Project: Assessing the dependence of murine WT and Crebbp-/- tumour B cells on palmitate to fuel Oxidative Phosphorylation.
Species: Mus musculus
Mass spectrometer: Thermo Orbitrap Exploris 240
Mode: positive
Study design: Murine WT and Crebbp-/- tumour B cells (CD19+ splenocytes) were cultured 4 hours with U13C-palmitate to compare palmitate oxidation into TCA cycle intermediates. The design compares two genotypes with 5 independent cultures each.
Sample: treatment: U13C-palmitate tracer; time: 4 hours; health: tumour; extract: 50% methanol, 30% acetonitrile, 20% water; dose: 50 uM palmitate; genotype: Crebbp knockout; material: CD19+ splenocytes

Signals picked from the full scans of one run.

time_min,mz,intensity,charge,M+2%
22.13,95.061,8.6e5,-,-
22.20,85.076,9.9e5,-,-
22.20,103.087,5.3e5,-,-
22.20,101.071,1.9e5,-,-
22.20,110.071,7.2e4,-,-
22.20,122.071,7.0e4,-,-
22.20,97.076,6.1e4,-,-
22.23,194.085,7.1e5,-,-
22.24,98.071,4.7e5,-,-
22.24,124.087,1.9e5,-,-
22.26,95.061,8.2e5,-,-
22.29,215.094,7.0e4,-,-
22.34,194.085,7.1e5,-,-
22.36,85.076,1.1e6,-,-
22.36,103.087,6.1e5,-,-
22.36,98.071,4.9e5,-,-
22.36,124.087,2.2e5,-,-
22.36,172.072,6.1e4,-,-
22.37,195.123,8.3e4,-,-
22.39,212.089,1.4e5,-,-
22.39,171.115,6.4e4,-,-
22.39,215.094,6.2e4,-,-
22.42,95.061,8.5e5,-,-
22.42,100.077,1.2e5,-,-
22.47,122.071,5.7e4,-,-
22.48,85.076,7.3e5,-,-
22.48,103.087,4.5e5,-,-
22.48,101.071,1.3e5,-,-
22.50,98.071,4.6e5,-,-
22.50,124.087,1.7e5,-,-
22.51,213.101,5.9e4,-,-
22.53,194.085,7.2e5,-,-
22.55,95.061,8.9e5,-,-
22.59,194.085,8.1e5,-,-
22.63,95.061,8.9e5,-,-
22.63,212.089,1.7e5,-,-
22.70,195.123,7.4e4,-,-
22.72,212.099,3.4e5,-,-
22.74,95.061,8.3e5,-,-
22.82,194.085,8.4e5,-,-
22.82,234.074,5.4e4,-,-
22.83,95.061,9.2e5,-,-
22.91,195.123,7.6e4,-,-
